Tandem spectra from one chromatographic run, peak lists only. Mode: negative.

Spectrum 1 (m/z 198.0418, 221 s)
42.000 (3), 45.002 (2), 59.001 (3), 61.998 (2), 72.007 (100), 74.954 (2), 79.956 (57), 81.932 (2), 83.990 (2), 93.974 (3), 116.050 (10), 118.069 (5), 125.017 (29), 137.013 (25), 144.043 (3), 152.035 (8), 153.009 (3), 181.007 (13)

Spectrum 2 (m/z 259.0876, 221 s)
44.998 (43), 46.996 (100), 57.036 (43), 59.016 (100), 61.984 (43), 68.996 (43), 70.027 (50), 71.012 (43), 82.029 (50), 85.030 (43), 87.053 (43), 89.023 (50), 96.957 (100), 126.015 (50), 155.083 (50), 167.075 (100), 182.001 (50), 199.168 (100)

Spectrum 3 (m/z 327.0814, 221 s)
79.956 (15), 106.981 (3), 130.086 (2), 152.039 (100)

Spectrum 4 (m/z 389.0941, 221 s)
45.995 (4), 59.013 (9), 61.990 (9), 73.029 (4), 79.957 (5), 80.962 (5), 83.046 (4), 89.027 (14), 97.008 (5), 130.086 (9), 138.968 (5), 152.041 (100), 224.999 (14), 240.119 (5), 277.022 (5), 315.040 (24), 327.234 (9), 329.003 (9)

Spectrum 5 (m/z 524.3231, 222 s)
78.960 (9), 79.957 (3), 152.041 (34), 152.995 (100), 154.033 (24), 170.998 (3), 283.274 (3), 371.237 (3), 389.065 (3), 437.256 (94)

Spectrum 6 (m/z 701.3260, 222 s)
152.039 (4), 152.992 (6), 355.034 (4), 437.262 (6), 524.298 (3), 619.284 (100), 641.259 (8)

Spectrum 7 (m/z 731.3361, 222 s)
78.964 (3), 122.976 (3), 152.049 (3), 152.995 (7), 154.021 (3), 171.013 (3), 177.049 (3), 315.045 (3), 327.066 (3), 346.028 (3), 496.069 (3), 498.040 (3), 556.233 (3), 578.337 (7), 617.365 (3), 619.287 (100), 641.270 (13), 701.291 (3)

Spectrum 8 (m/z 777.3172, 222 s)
152.042 (7), 250.966 (7), 325.193 (7), 370.997 (3), 413.015 (13), 431.025 (65), 495.184 (3), 496.013 (3), 542.073 (3), 601.205 (3), 619.308 (7), 624.200 (3), 624.302 (10), 655.184 (3), 657.233 (27), 715.061 (3), 717.253 (100), 731.284 (7)

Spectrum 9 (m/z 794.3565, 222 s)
431.022 (4), 619.287 (100), 717.265 (4)

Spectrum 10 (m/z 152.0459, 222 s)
79.959 (100)

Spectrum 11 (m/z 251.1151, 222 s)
42.007 (33), 59.015 (67), 61.990 (100), 72.007 (67), 74.024 (33), 80.964 (29), 83.012 (29), 84.008 (29), 85.039 (67), 91.055 (67), 94.027 (33), 111.022 (67), 116.056 (33), 137.023 (67), 144.984 (33), 152.027 (33), 163.076 (33), 180.997 (33)

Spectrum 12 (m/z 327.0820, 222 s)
79.957 (6), 152.039 (100)

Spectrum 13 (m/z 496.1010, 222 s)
79.956 (4), 152.037 (100), 153.039 (2), 325.216 (2), 343.227 (2)

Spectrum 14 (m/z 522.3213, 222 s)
79.956 (4), 152.037 (100), 152.994 (4), 435.249 (8)

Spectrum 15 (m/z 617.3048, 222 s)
152.997 (100), 223.002 (7), 241.008 (25), 301.215 (56), 315.046 (48)

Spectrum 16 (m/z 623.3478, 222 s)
152.037 (4), 152.994 (5), 301.215 (5), 315.043 (5), 617.268 (100)

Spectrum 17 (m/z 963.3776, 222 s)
122.979 (7), 152.032 (8), 231.120 (7), 241.011 (7), 243.048 (7), 327.069 (7), 328.066 (7), 337.074 (7), 341.212 (7), 344.973 (7), 585.031 (8), 617.265 (8), 618.277 (8), 619.281 (100), 623.309 (25), 772.188 (8), 810.244 (8), 843.198 (8)

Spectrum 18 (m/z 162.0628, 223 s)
42.000 (86), 59.016 (86), 81.958 (100), 89.019 (86), 99.926 (86), 116.053 (100), 117.034 (86), 118.070 (100), 132.036 (86)

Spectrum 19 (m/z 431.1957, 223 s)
79.957 (4), 152.037 (100), 426.297 (2)

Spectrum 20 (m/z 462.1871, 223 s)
61.990 (2), 79.957 (3), 106.977 (2), 122.978 (2), 124.970 (2), 152.037 (100), 426.306 (6)

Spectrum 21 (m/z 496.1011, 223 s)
79.953 (5), 152.039 (100), 154.037 (4), 343.221 (4)

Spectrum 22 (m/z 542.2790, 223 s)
78.958 (6), 152.039 (9), 152.995 (100), 154.038 (3), 171.007 (3), 301.215 (2), 455.215 (63)

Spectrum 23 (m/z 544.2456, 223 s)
78.960 (3), 79.956 (3), 152.039 (100), 152.995 (66), 171.005 (7), 391.200 (3), 455.218 (13), 456.208 (3), 457.233 (52), 483.993 (3), 544.245 (7)

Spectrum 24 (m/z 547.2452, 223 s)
152.037 (100)

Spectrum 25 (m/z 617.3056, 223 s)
152.995 (100), 241.013 (29), 301.215 (69), 315.046 (58)

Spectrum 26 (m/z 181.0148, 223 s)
42.003 (86), 50.004 (86), 59.015 (86), 75.011 (86), 80.920 (100), 83.014 (100), 89.020 (86), 90.027 (86), 91.038 (100), 92.980 (86), 119.031 (86), 124.014 (86), 145.009 (86)

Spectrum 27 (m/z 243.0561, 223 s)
42.000 (29), 59.014 (100), 61.990 (67), 68.992 (33), 71.017 (29), 77.009 (29), 79.963 (33), 80.915 (33), 84.043 (29), 85.030 (29), 87.019 (29), 101.000 (33), 112.986 (33), 115.086 (33), 116.949 (33), 124.004 (67), 135.056 (33), 152.035 (67)

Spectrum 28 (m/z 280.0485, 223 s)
44.998 (21), 48.990 (21), 59.014 (50), 61.992 (50), 69.999 (21), 72.007 (25), 78.916 (21), 87.054 (21), 89.028 (21), 109.987 (21), 125.015 (25), 152.039 (50), 162.065 (25), 176.014 (25), 181.005 (100), 198.027 (50), 262.111 (25), 280.049 (25)

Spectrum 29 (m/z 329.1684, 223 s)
43.001 (4), 59.014 (4), 61.986 (13), 80.959 (4), 81.954 (4), 89.020 (17), 115.022 (100), 143.118 (4), 151.001 (4), 152.040 (39), 153.038 (9), 154.035 (23), 159.076 (4), 169.097 (4), 171.014 (13), 186.994 (13), 195.126 (9), 242.993 (9)

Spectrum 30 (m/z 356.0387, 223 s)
59.018 (14), 61.989 (80), 67.981 (14), 72.010 (32), 79.956 (32), 116.054 (16), 125.015 (16), 134.049 (32), 137.013 (16), 152.035 (32), 162.060 (32), 169.978 (32), 181.008 (100), 198.039 (48), 200.025 (16), 205.945 (16), 258.009 (16), 329.206 (16)

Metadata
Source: Haliotis discus hannai
MS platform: ABI Sciex 5600 TripleTOF
Study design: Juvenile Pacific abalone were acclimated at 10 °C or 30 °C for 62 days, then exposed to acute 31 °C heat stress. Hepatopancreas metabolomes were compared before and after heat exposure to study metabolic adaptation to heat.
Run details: treatment: 31 °C acute heat for 3 hours; method: negative ion mode, HILIC; material: hepatopancreas; acclimation: 30 °C for 62 days; heat exposure: group H exposure to 31°C for 3hours
Dataset: Metabolomics Adaptation of Juvenile Pacific Abalone Haliotis discus hannai to Heat Stress
